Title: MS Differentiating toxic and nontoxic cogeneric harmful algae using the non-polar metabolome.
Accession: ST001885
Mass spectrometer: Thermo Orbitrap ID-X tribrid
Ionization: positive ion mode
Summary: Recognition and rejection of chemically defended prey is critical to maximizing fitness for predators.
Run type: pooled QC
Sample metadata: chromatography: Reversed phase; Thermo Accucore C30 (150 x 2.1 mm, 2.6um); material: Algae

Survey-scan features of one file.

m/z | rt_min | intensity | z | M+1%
411.347 | 2.40 | 8.3e5 | - | -
803.514 | 2.40 | 6.1e5 | - | -
826.510 | 2.40 | 6.1e5 | - | -
708.544 | 2.41 | 3.5e6 | - | -
679.418 | 2.41 | 2.9e6 | 1 | 43
685.578 | 2.41 | 2.8e6 | - | -
713.511 | 2.41 | 2.5e6 | 1 | 41
848.588 | 2.41 | 2.3e6 | 1 | 58
846.537 | 2.41 | 2.2e6 | 1 | 67
815.527 | 2.41 | 2.1e6 | 1 | 44
920.587 | 2.41 | 2.1e6 | 1 | 49
703.588 | 2.41 | 2.1e6 | - | -
313.274 | 2.41 | 2.0e6 | - | -
864.583 | 2.41 | 1.8e6 | 1 | 55
475.376 | 2.41 | 1.7e6 | - | -
992.594 | 2.41 | 1.5e6 | 1 | 56
406.329 | 2.41 | 1.4e6 | 1 | 38
844.521 | 2.41 | 1.4e6 | 1 | 58
683.544 | 2.41 | 1.3e6 | - | -
453.394 | 2.41 | 1.2e6 | 1 | 25
774.594 | 2.41 | 1.1e6 | 1 | 31
433.329 | 2.41 | 1.1e6 | - | -
784.578 | 2.41 | 1.0e6 | 1 | 51
348.311 | 2.41 | 9.8e5 | - | -
437.287 | 2.41 | 8.6e5 | - | -
878.599 | 2.41 | 8.3e5 | - | -
707.504 | 2.41 | 7.9e5 | 1 | 63
427.195 | 2.41 | 7.4e5 | - | -
173.449 | 2.41 | 7.3e5 | - | -
878.578 | 2.41 | 6.9e5 | - | -
850.498 | 2.41 | 6.9e5 | 1 | 79
712.430 | 2.41 | 6.6e5 | - | -
789.534 | 2.41 | 6.5e5 | - | -
533.255 | 2.41 | 6.5e5 | - | -
1361.073 | 2.41 | 6.3e5 | - | -
854.577 | 2.41 | 6.3e5 | - | -
505.386 | 2.41 | 6.3e5 | - | -
748.534 | 2.41 | 5.7e5 | 1 | 45
589.444 | 2.41 | 5.7e5 | - | -
674.463 | 2.42 | 3.3e6 | 1 | 61
413.324 | 2.42 | 2.8e6 | 1 | 19
408.368 | 2.42 | 2.4e6 | 1 | 25
331.284 | 2.42 | 1.8e6 | 1 | 26
626.484 | 2.42 | 1.3e6 | 1 | 35
631.439 | 2.42 | 9.7e5 | - | -
828.526 | 2.42 | 8.3e5 | 1 | 73
712.515 | 2.42 | 8.0e5 | - | -
582.407 | 2.42 | 7.0e5 | - | -
735.523 | 2.42 | 6.4e5 | - | -
447.345 | 2.42 | 6.4e5 | - | -
830.543 | 2.42 | 6.2e5 | - | -
838.583 | 2.42 | 5.8e5 | - | -
880.630 | 2.43 | 4.3e6 | 1 | 61
885.585 | 2.43 | 3.6e6 | - | -
391.342 | 2.43 | 1.4e6 | - | -
730.568 | 2.43 | 1.3e6 | 1 | 32
660.424 | 2.43 | 6.1e5 | - | -
599.410 | 2.43 | 5.8e5 | 1 | 48
826.569 | 2.43 | 5.6e5 | - | -
822.534 | 2.44 | 4.7e6 | 1 | 52
408.308 | 2.44 | 3.3e6 | 1 | 23
582.458 | 2.44 | 1.6e6 | 1 | 33
654.437 | 2.44 | 1.2e6 | 1 | 47
659.392 | 2.44 | 1.2e6 | 1 | 36
587.413 | 2.44 | 1.0e6 | - | -
572.395 | 2.44 | 8.9e5 | - | -
384.347 | 2.44 | 8.6e5 | - | -
338.342 | 2.44 | 8.5e5 | - | -
828.562 | 2.44 | 7.5e5 | 1 | 47
833.481 | 2.44 | 5.9e5 | - | -
583.415 | 2.44 | 3.7e6 | 1 | 42
778.502 | 2.44 | 2.1e6 | 1 | 32
717.545 | 2.44 | 1.9e6 | 1 | 39
686.542 | 2.44 | 1.7e6 | 1 | 43
228.196 | 2.44 | 1.7e6 | - | -
364.342 | 2.44 | 1.6e6 | - | -
347.316 | 2.44 | 1.6e6 | 1 | 15
740.552 | 2.44 | 1.5e6 | 1 | 38
900.598 | 2.44 | 1.2e6 | 1 | 65
643.436 | 2.44 | 1.2e6 | 1 | 58
498.452 | 2.44 | 1.2e6 | 1 | 33
812.589 | 2.44 | 1.1e6 | 1 | 34
735.556 | 2.44 | 1.0e6 | - | -
543.387 | 2.44 | 8.7e5 | - | -
503.407 | 2.44 | 8.3e5 | 1 | 48
625.425 | 2.44 | 7.8e5 | - | -
481.425 | 2.44 | 7.6e5 | - | -
712.590 | 2.44 | 7.4e5 | - | -
395.352 | 2.44 | 7.3e5 | - | -
369.298 | 2.44 | 7.0e5 | - | -
908.661 | 2.44 | 6.5e5 | 1 | 65
730.600 | 2.44 | 6.4e5 | - | -
702.494 | 2.44 | 5.8e5 | 1 | 47
713.593 | 2.44 | 5.6e5 | - | -
802.583 | 2.45 | 3.1e6 | 1 | 46
642.515 | 2.45 | 2.5e6 | 1 | 42
902.614 | 2.45 | 2.4e6 | 1 | 76
798.573 | 2.45 | 1.5e6 | 1 | 53
656.226 | 2.45 | 1.3e6 | - | -
538.431 | 2.45 | 1.1e6 | 1 | 30
829.542 | 2.45 | 7.8e5 | - | -
392.373 | 2.45 | 5.5e5 | - | -
960.633 | 2.46 | 2.7e6 | 1 | 59
882.586 | 2.46 | 2.1e6 | 1 | 62
608.473 | 2.46 | 1.1e6 | 1 | 43
583.364 | 2.46 | 1.0e6 | 1 | 24
774.552 | 2.46 | 6.5e5 | 1 | 66
643.397 | 2.46 | 6.2e5 | 1 | 49
598.489 | 2.47 | 3.3e6 | 1 | 30
778.526 | 2.47 | 3.1e6 | 1 | 54
696.526 | 2.47 | 2.1e6 | 1 | 41
681.434 | 2.47 | 1.4e6 | 1 | 46
719.450 | 2.47 | 1.4e6 | 1 | 43
714.494 | 2.47 | 1.0e6 | 1 | 58
926.635 | 2.47 | 9.5e5 | 1 | 73
746.520 | 2.47 | 9.4e5 | 1 | 46
494.405 | 2.47 | 7.5e5 | - | -
676.478 | 2.48 | 3.4e6 | 1 | 44
704.510 | 2.48 | 2.7e6 | 1 | 44
664.478 | 2.48 | 2.5e6 | 1 | 50
902.395 | 2.48 | 2.3e6 | 1 | 58
746.557 | 2.48 | 2.2e6 | 1 | 45
788.567 | 2.48 | 2.0e6 | - | -
742.526 | 2.48 | 1.6e6 | 1 | 59
760.572 | 2.48 | 1.5e6 | 1 | 41
526.483 | 2.48 | 1.3e6 | 1 | 39
930.426 | 2.48 | 1.1e6 | 1 | 66
409.452 | 2.48 | 1.1e6 | - | -
972.473 | 2.48 | 1.1e6 | 1 | 67
866.578 | 2.48 | 9.2e5 | 1 | 84
878.614 | 2.48 | 8.9e5 | 1 | 75
885.368 | 2.48 | 5.9e5 | 1 | 64
910.556 | 2.48 | 5.7e5 | 1 | 56
888.599 | 2.49 | 4.0e6 | 1 | 54
713.462 | 2.49 | 1.1e6 | - | -
656.452 | 2.49 | 9.3e5 | 1 | 66
512.467 | 2.49 | 9.2e5 | 1 | 43
564.447 | 2.49 | 8.5e5 | 1 | 28
715.460 | 2.49 | 8.4e5 | - | -
883.570 | 2.49 | 7.3e5 | - | -
568.530 | 2.49 | 7.2e5 | - | -
986.489 | 2.49 | 6.7e5 | 1 | 64
568.494 | 2.49 | 5.7e5 | - | -
764.486 | 2.50 | 3.7e6 | 1 | 45
554.463 | 2.50 | 2.8e6 | 1 | 33
770.557 | 2.50 | 8.4e5 | 1 | 45
705.434 | 2.50 | 7.8e5 | - | -
788.567 | 2.51 | 4.7e6 | 1 | 52
886.583 | 2.51 | 2.9e6 | 1 | 51
652.500 | 2.51 | 2.0e6 | 1 | 35
700.478 | 2.51 | 1.4e6 | 1 | 45
862.604 | 2.51 | 8.3e5 | 1 | 54
520.421 | 2.51 | 6.4e5 | - | -
760.536 | 2.51 | 6.2e5 | - | -
619.418 | 2.51 | 5.8e5 | 1 | 35
844.594 | 2.51 | 5.5e5 | 1 | 81
510.436 | 2.52 | 3.7e6 | 1 | 29
431.384 | 2.52 | 2.5e6 | 1 | 33
409.329 | 2.52 | 1.8e6 | 1 | 26
756.541 | 2.52 | 1.2e6 | 1 | 43
578.408 | 2.52 | 1.1e6 | - | -
890.605 | 2.52 | 8.7e5 | - | -
473.431 | 2.52 | 8.0e5 | - | -
404.373 | 2.52 | 7.3e5 | - | -
940.651 | 2.52 | 5.9e5 | 1 | 60
868.570 | 2.53 | 1.2e6 | - | -
500.374 | 2.54 | 3.0e6 | 1 | 32
786.552 | 2.54 | 2.7e6 | 1 | 50
728.510 | 2.54 | 2.7e6 | 1 | 46
780.541 | 2.54 | 8.4e5 | 1 | 43
852.620 | 2.54 | 7.1e5 | 1 | 46
628.478 | 2.54 | 6.5e5 | - | -
582.509 | 2.54 | 5.8e5 | - | -
596.525 | 2.54 | 5.8e5 | - | -
326.378 | 2.54 | 5.6e5 | - | -
466.410 | 2.55 | 3.5e6 | 1 | 23
962.648 | 2.55 | 2.2e6 | 1 | 65
934.617 | 2.55 | 1.6e6 | 1 | 52
917.591 | 2.55 | 1.4e6 | 1 | 68
606.440 | 2.55 | 9.0e5 | 1 | 32
950.635 | 2.55 | 6.0e5 | 1 | 62
312.326 | 2.56 | 1.3e6 | 1 | 19
714.446 | 2.56 | 1.1e6 | 1 | 34
522.437 | 2.56 | 5.7e5 | - | -
772.573 | 2.56 | 5.6e5 | 1 | 54
471.366 | 2.56 | 5.5e5 | - | -
422.384 | 2.57 | 2.2e6 | 1 | 21
830.578 | 2.57 | 1.6e6 | 1 | 49
702.494 | 2.57 | 1.4e6 | 1 | 46
730.526 | 2.57 | 9.5e5 | 1 | 49
806.569 | 2.57 | 7.7e5 | - | -
405.358 | 2.57 | 7.4e5 | - | -
834.609 | 2.57 | 5.7e5 | 1 | 65
926.636 | 2.58 | 1.9e6 | 1 | 51
427.339 | 2.58 | 9.6e5 | - | -
658.468 | 2.58 | 8.1e5 | - | -
728.567 | 2.58 | 6.7e5 | 1 | 63
776.462 | 2.59 | 2.7e6 | 1 | 47
395.388 | 2.59 | 2.3e6 | 1 | 30
974.584 | 2.59 | 1.5e6 | 1 | 64
